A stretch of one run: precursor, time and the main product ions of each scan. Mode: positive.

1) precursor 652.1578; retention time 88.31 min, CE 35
Ion m/z|Relative
271.0789|100
272.0968|16
403.2128|2
433.0582|7
475.1556|3
501.3163|2
519.1697|58
520.2105|14
565.2842|6
633.4582|6
634.6450|2

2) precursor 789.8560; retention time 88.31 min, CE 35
Ion m/z|Relative
511.3494|11
517.2831|10
610.2474|12
627.4427|16
637.4324|12
655.2616|12
675.3738|10
697.7738|11
743.5024|36
745.5778|28
754.3535|10
759.5361|13
771.5309|100
772.5692|23

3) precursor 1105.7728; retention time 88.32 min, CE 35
Ion m/z|Relative
655.6385|29
718.5745|49
723.5255|33
954.4655|56
963.0232|24
967.8323|60
972.1395|100
991.5903|40
1007.7090|38
1050.3770|44
1067.7852|69
1087.0474|64
1087.8811|58
1090.2616|86

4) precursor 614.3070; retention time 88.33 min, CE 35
Ion m/z|Relative
449.3558|12
529.5704|11
539.5415|13
551.4478|10
554.4055|13
568.3547|12
577.4627|14
578.4909|10
581.5475|13
590.6146|12
595.5063|100
596.4554|76
597.3083|12
599.6318|11

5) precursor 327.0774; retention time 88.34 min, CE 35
Ion m/z|Relative
129.0706|5
153.1457|8
169.0488|4
213.0670|6
215.0195|34
227.1027|7
228.0648|12
229.1324|13
233.0196|34
249.2021|9
251.0803|11
281.1534|5
291.2928|10
309.2230|100

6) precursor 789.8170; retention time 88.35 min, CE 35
Ion m/z|Relative
311.0972|10
419.2897|19
481.3177|11
523.6226|14
527.0886|17
577.7703|12
664.0624|11
715.3861|10
733.4445|12
745.5496|12
757.4995|20
759.4628|10
771.4091|100
772.6424|18

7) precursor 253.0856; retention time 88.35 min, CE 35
Ion m/z|Relative
129.0361|10
151.0576|100
153.0146|10
195.1467|23
197.1403|25
207.1105|13
208.9344|10
210.1382|9
211.1359|32
217.2033|15
225.2558|42
232.0862|12
235.1951|79
238.1921|26

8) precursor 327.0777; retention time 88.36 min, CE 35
Ion m/z|Relative
128.9738|4
143.0964|4
153.0916|11
171.0972|5
213.0706|6
215.0628|42
227.0597|8
228.1612|11
229.1870|12
233.0281|40
249.2962|8
251.1143|12
291.2018|10
309.2621|100

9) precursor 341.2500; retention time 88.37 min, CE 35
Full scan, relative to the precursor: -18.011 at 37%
Ion m/z|Relative
121.0897|3
135.0105|4
149.1188|2
158.9780|2
173.0851|3
247.1771|7
249.1755|4
267.0868|3
299.2734|4
305.1971|4
323.2424|100

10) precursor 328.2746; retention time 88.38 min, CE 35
Ion m/z|Relative
129.0155|7
213.0013|11
214.9767|14
216.0156|28
228.1878|8
229.1156|11
230.0704|17
233.0555|12
234.1232|26
249.1405|11
250.2092|7
292.2226|7
309.3483|88
310.2708|100

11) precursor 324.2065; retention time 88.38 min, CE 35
Ion m/z|Relative
212.0848|4
268.1897|100
306.0036|2

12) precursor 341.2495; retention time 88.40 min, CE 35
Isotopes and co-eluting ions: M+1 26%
Ion m/z|Relative
121.1094|4
135.0929|5
149.1767|2
157.0652|2
168.9895|2
172.9579|3
225.2795|3
247.2827|7
299.2622|4
305.3515|4
323.2349|100

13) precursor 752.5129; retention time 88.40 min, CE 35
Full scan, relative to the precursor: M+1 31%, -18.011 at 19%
Ion m/z|Relative
277.1800|16
309.1920|5
321.2525|5
323.3018|5
353.1443|7
441.1769|5
491.1933|5
498.7656|4
515.3527|5
572.7517|9
590.4293|65
591.2495|5
734.8074|34
735.4294|100

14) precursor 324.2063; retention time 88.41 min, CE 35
Ion m/z|Relative
212.0861|4
268.2074|100

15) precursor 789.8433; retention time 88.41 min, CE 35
Ion m/z|Relative
292.2151|14
423.3234|9
493.5126|18
495.4188|21
655.1578|9
661.6110|11
671.6887|11
715.4023|11
745.3898|20
746.5576|14
757.4133|10
761.6326|9
771.4945|100
772.4132|28

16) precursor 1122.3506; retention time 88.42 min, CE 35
Ion m/z|Relative
567.2515|4
758.0164|9
778.1359|11
779.0892|7
789.9577|7
876.3317|5
878.3019|25
890.2584|6
890.9784|9
937.7614|5
990.1614|100
991.0903|31
1032.6041|6
1103.8879|14

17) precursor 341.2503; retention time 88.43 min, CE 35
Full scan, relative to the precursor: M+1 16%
Ion m/z|Relative
121.0744|3
135.0245|3
173.0611|3
187.1535|3
225.2287|2
247.3004|6
295.1874|2
299.2666|4
305.2656|4
323.2610|100

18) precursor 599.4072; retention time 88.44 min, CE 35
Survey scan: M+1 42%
Ion m/z|Relative
203.2310|11
209.0903|11
211.1222|13
221.1458|47
281.2129|9
377.2599|9
391.3880|16
441.5082|12
489.3788|15
507.4839|100
539.4232|8
563.3135|9
580.6207|26
581.5046|65

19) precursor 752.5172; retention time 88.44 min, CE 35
Ion m/z|Relative
359.2216|7
397.0131|5
421.2264|7
516.4974|6
563.6432|5
587.6231|5
590.4620|63
623.3745|9
647.5132|8
691.1096|11
717.4362|6
724.7479|6
734.8246|68
735.5338|100

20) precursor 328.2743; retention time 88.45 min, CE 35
Ion m/z|Relative
152.9889|7
213.0918|7
215.0040|15
215.9928|30
228.0696|8
229.1147|16
230.1862|19
232.9658|20
234.1020|26
249.1500|10
252.1390|8
292.1883|12
309.2529|77
310.2527|100

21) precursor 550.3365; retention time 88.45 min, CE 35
Ion m/z|Relative
302.3074|11
377.2977|17
383.2273|15
387.9596|12
391.2679|13
485.2358|16
491.5759|24
505.8315|15
514.4801|14
515.2853|17
519.2939|23
531.7245|100
532.5281|96
533.4747|23

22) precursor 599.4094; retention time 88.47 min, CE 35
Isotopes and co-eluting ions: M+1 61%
Ion m/z|Relative
221.1393|45
233.2457|7
281.0990|11
373.3821|9
427.4119|10
441.4705|14
507.4986|100
541.4703|8
543.3153|8
562.8268|8
563.4835|18
567.4290|8
580.4534|22
581.4459|99

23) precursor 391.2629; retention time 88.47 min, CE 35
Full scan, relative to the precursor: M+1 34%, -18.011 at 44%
Ion m/z|Relative
149.0884|30
197.0931|11
209.1633|10
237.2185|12
251.3134|13
275.3183|11
279.3375|10
282.1765|11
331.2076|13
333.2498|14
335.3614|24
355.4025|15
363.4173|18
373.2834|100

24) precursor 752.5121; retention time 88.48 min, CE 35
Ion m/z|Relative
261.1158|4
277.0697|13
308.9902|4
452.8724|4
521.5099|6
580.1302|6
590.3868|52
623.3926|5
634.4116|7
691.7377|5
722.3758|5
733.7532|4
734.6104|12
735.4766|100

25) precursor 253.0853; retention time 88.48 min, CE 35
Ion m/z|Relative
128.9494|11
151.0301|100
157.1428|7
169.0881|8
183.1250|7
193.1274|10
195.0409|13
197.1445|14
207.0503|14
211.1195|26
217.2083|10
225.1898|43
235.2151|50
238.2051|25

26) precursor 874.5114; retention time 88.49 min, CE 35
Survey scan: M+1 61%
Ion m/z|Relative
498.4541|26
515.7004|23
617.6333|25
659.1850|22
661.2044|22
726.5713|27
762.1743|31
771.4120|23
799.9516|24
813.1441|22
828.4528|41
831.9110|44
855.6378|100
856.5599|62

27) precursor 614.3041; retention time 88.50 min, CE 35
Ion m/z|Relative
311.2321|12
347.3360|13
427.4576|14
448.6896|12
461.3117|12
553.4109|13
555.6899|12
567.5154|21
569.5344|13
577.5078|13
578.5607|27
595.4507|100
596.3616|58
597.3809|23

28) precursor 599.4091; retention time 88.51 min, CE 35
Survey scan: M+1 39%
Ion m/z|Relative
185.0974|8
221.2141|28
247.0269|6
281.2601|12
299.3344|8
391.3555|14
427.3284|8
441.4084|7
493.4724|6
507.5564|100
543.4767|8
563.4120|11
580.4854|7
581.5078|81

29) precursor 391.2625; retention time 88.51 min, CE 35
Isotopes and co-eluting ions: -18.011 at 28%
Ion m/z|Relative
149.0173|21
249.0594|14
253.2394|11
279.0449|11
282.3051|15
291.2474|16
295.2599|17
299.1538|12
331.3510|13
335.2974|18
345.3440|12
355.2030|11
363.2959|15
373.2286|100

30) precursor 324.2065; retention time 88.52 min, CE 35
Ion m/z|Relative
212.1444|3
268.1022|100

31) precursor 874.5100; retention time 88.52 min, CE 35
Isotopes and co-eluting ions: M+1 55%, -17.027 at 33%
Ion m/z|Relative
617.4822|24
643.4822|24
659.5013|83
673.6954|20
691.5342|28
747.7228|19
762.6116|29
771.4577|31
785.4820|21
805.7639|30
829.1378|19
830.5974|28
837.5921|28
856.3761|100

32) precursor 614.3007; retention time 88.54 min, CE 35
Ion m/z|Relative
289.1413|6
397.6503|6
425.2559|7
439.3563|6
509.8174|7
567.8863|10
569.6952|6
577.4951|6
578.7734|7
581.8242|7
583.6287|7
595.4879|100
596.5069|32
597.2806|10

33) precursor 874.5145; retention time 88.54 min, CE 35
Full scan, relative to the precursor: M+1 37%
Ion m/z|Relative
515.5859|52
617.3013|60
618.3882|46
648.5429|49
659.6231|96
675.5539|45
701.6601|52
761.0320|49
782.1420|45
787.3754|57
828.5832|59
838.0956|60
855.5113|96
856.3223|100

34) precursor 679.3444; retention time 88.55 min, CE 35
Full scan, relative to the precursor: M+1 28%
Ion m/z|Relative
331.3736|13
429.3085|17
479.4531|14
507.3833|30
538.4386|13
577.4443|10
579.1059|11
621.3234|16
625.7427|26
635.1536|19
643.5159|22
649.2810|11
660.6756|57
661.4891|100

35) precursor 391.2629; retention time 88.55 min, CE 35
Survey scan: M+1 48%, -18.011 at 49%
Ion m/z|Relative
149.0825|19
209.1183|13
235.1902|13
251.3130|11
279.0963|17
281.2498|12
282.1823|11
291.1732|12
295.2655|13
317.3186|15
331.3889|14
335.3236|16
363.4189|13
373.2317|100

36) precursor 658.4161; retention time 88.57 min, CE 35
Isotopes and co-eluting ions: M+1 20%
Ion m/z|Relative
229.1906|27
359.9443|19
443.5125|19
461.3976|88
501.4623|19
523.5005|20
584.4714|25
598.6328|28
599.6199|20
605.3237|31
615.3254|21
622.8730|24
639.7051|53
640.3878|100

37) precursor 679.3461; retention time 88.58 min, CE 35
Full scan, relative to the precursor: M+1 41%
Ion m/z|Relative
310.6837|12
369.3446|15
429.1984|17
507.2911|41
517.8323|18
533.4838|17
593.2905|14
605.2773|16
618.3437|18
619.4845|36
642.7921|27
651.2814|12
660.6622|91
661.5509|100

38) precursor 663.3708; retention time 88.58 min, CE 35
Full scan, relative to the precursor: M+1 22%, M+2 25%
Ion m/z|Relative
413.2852|20
491.3566|100
607.2979|5
644.9815|4
645.7250|2

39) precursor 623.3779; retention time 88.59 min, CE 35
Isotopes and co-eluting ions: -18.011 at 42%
Ion m/z|Relative
307.3546|14
309.3852|12
367.3500|12
371.2761|10
431.3541|24
450.9724|11
537.3663|11
562.2906|18
563.5635|24
577.1837|13
587.3302|12
591.0609|13
604.6712|49
605.4361|100

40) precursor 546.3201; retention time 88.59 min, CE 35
Ion m/z|Relative
289.1265|2
319.2747|6
337.3589|3
351.3942|3
380.4160|3
387.2812|4
404.8648|8
405.4777|100
448.4392|2
485.3344|2
503.3292|4
527.4827|6
528.3962|26

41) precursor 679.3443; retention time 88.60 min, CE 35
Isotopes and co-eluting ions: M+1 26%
Ion m/z|Relative
459.3350|19
499.6978|23
503.4561|27
507.3078|82
516.4803|25
519.5967|16
534.4282|20
578.9599|17
619.4997|24
622.2629|17
643.6467|23
647.4231|30
660.6573|94
661.6584|100

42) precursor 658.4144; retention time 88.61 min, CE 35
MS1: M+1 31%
Ion m/z|Relative
347.1340|14
461.3683|100
479.1518|18
572.2805|16
577.5998|13
584.7038|9
599.2577|10
600.2282|9
605.3671|39
613.1712|11
623.2383|14
639.8270|54
640.5748|50
641.5084|17

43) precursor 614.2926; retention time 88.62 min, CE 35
Ion m/z|Relative
432.2936|16
521.4791|8
525.4873|14
539.3438|8
541.8237|8
546.0959|13
553.8787|8
560.5227|9
568.2085|15
569.0688|8
577.9276|13
581.3095|15
595.5425|100
596.4493|88

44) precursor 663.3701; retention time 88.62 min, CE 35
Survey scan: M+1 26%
Ion m/z|Relative
413.2247|21
491.4360|100
607.3898|5
645.5535|2

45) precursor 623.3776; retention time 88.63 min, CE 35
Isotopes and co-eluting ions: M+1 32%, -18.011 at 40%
Ion m/z|Relative
309.1582|11
413.1697|12
431.5304|13
461.4643|11
493.3572|11
537.4514|14
562.5632|12
563.4399|16
564.4756|11
569.2647|15
587.3311|22
591.3078|11
604.6771|43
605.4905|100

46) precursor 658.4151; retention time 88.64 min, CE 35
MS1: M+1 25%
Ion m/z|Relative
229.0734|7
365.1136|11
383.3385|9
421.4799|8
443.2760|16
461.4899|100
479.3916|13
530.9763|8
599.5628|8
605.5402|30
612.2230|7
623.3494|17
639.5092|31
640.5063|35

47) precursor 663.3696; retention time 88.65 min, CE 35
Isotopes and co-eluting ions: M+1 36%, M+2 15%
Ion m/z|Relative
413.2455|20
491.3533|100
501.4896|2
551.4628|2
607.3007|2

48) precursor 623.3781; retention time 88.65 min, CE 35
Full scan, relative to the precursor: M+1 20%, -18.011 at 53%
Ion m/z|Relative
349.2308|8
371.2269|8
391.3759|9
405.7305|8
461.2251|8
477.1789|13
479.5199|8
537.3576|16
563.1546|22
565.4765|9
587.6276|16
594.9666|8
604.6487|25
605.3853|100

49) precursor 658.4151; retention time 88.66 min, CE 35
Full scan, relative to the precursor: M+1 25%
Ion m/z|Relative
431.0952|16
444.5078|15
461.2230|50
462.2664|29
499.3632|11
515.3161|12
564.8501|13
601.4300|12
606.5123|27
615.3287|11
624.3177|15
627.2446|18
641.2411|100
642.2912|23

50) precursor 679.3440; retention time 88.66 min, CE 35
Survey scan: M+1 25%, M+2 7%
Ion m/z|Relative
339.3160|9
354.0683|10
429.4298|36
465.3096|11
505.2732|10
507.3201|30
508.3593|26
545.5259|12
579.6985|12
619.8710|20
620.7818|10
636.6234|11
661.5458|100
662.4484|43

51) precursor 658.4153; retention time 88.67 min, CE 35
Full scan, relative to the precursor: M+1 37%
Ion m/z|Relative
315.0859|14
423.2645|16
433.3267|17
461.3087|56
462.3170|82
509.4944|15
519.4665|14
547.4550|18
561.1826|16
605.5910|34
606.5461|42
640.7374|64
641.5062|100
642.2878|31

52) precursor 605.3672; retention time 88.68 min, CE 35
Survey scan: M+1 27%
Ion m/z|Relative
229.2188|21
295.2607|9
299.3101|11
323.3460|25
341.2125|26
355.2901|10
359.2696|20
415.4574|20
433.2225|24
515.4572|8
531.3051|10
551.3482|11
569.4184|28
587.4516|100

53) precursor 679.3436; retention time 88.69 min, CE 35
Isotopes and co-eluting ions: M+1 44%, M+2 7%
Ion m/z|Relative
429.3266|17
430.1578|27
447.3348|18
507.4424|63
508.3448|40
566.3440|21
619.7154|22
620.7772|23
621.6799|30
643.9252|25
644.6995|32
647.4977|22
661.5317|71
662.4164|100

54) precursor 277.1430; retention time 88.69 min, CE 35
Ion m/z|Relative
83.0411|66
134.9974|22
145.0162|14
148.9792|30
163.0905|17
179.0916|14
193.1402|17
221.1753|18
231.1125|27
233.0994|14
235.2054|74
249.0724|41
259.0924|100
260.0913|15

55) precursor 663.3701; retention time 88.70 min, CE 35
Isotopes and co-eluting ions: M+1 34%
Ion m/z|Relative
413.2533|22
414.2425|5
491.3774|100
492.3677|32
607.3502|4
646.5472|3

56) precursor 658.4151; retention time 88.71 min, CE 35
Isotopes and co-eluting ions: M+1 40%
Ion m/z|Relative
461.2331|51
462.4550|45
471.3389|12
479.3622|14
510.0046|12
520.6099|23
601.0690|18
605.3181|38
606.4397|39
615.4761|14
623.5549|16
640.7046|73
641.4908|100
650.4792|19

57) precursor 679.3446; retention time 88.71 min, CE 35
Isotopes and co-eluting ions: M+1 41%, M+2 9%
Ion m/z|Relative
397.1895|12
429.1597|52
496.4189|16
507.4061|100
508.3007|33
531.1173|12
607.8296|14
615.6155|15
620.3237|13
646.4477|11
657.3830|13
661.5372|95
662.3535|56
663.0177|14

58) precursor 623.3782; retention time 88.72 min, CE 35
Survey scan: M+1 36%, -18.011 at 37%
Ion m/z|Relative
227.1074|25
371.2598|25
373.2422|11
431.3964|12
461.4429|17
477.2908|15
479.4189|17
537.4952|13
563.7146|14
565.5921|11
587.3677|21
588.4698|15
605.4690|100
606.4584|68

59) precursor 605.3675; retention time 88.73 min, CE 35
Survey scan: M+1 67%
Ion m/z|Relative
229.0495|21
299.2697|13
323.3607|19
341.2769|35
355.2315|29
359.3815|28
397.4611|13
413.2628|13
415.3282|19
433.2838|38
531.4402|22
569.5506|53
586.7468|24
587.4581|100

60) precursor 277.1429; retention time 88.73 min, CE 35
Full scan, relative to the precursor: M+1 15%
Ion m/z|Relative
82.8932|73
134.9627|16
163.0531|17
193.1298|18
195.1989|17
217.0165|19
221.0353|21
231.2315|60
234.1868|18
235.1635|55
241.2114|27
248.1515|20
249.1913|29
259.1596|100

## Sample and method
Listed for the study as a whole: Petroselinum crispum, blank sample
Mass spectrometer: LTQ-FT (Thermo Fisher Scientific)
Sample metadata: organism: Petroselinum crispum; tissue: shoot; cultivar: Paramount; treatment: cultivation shelf grown
Study: LC-MS analysis of parsley
Repository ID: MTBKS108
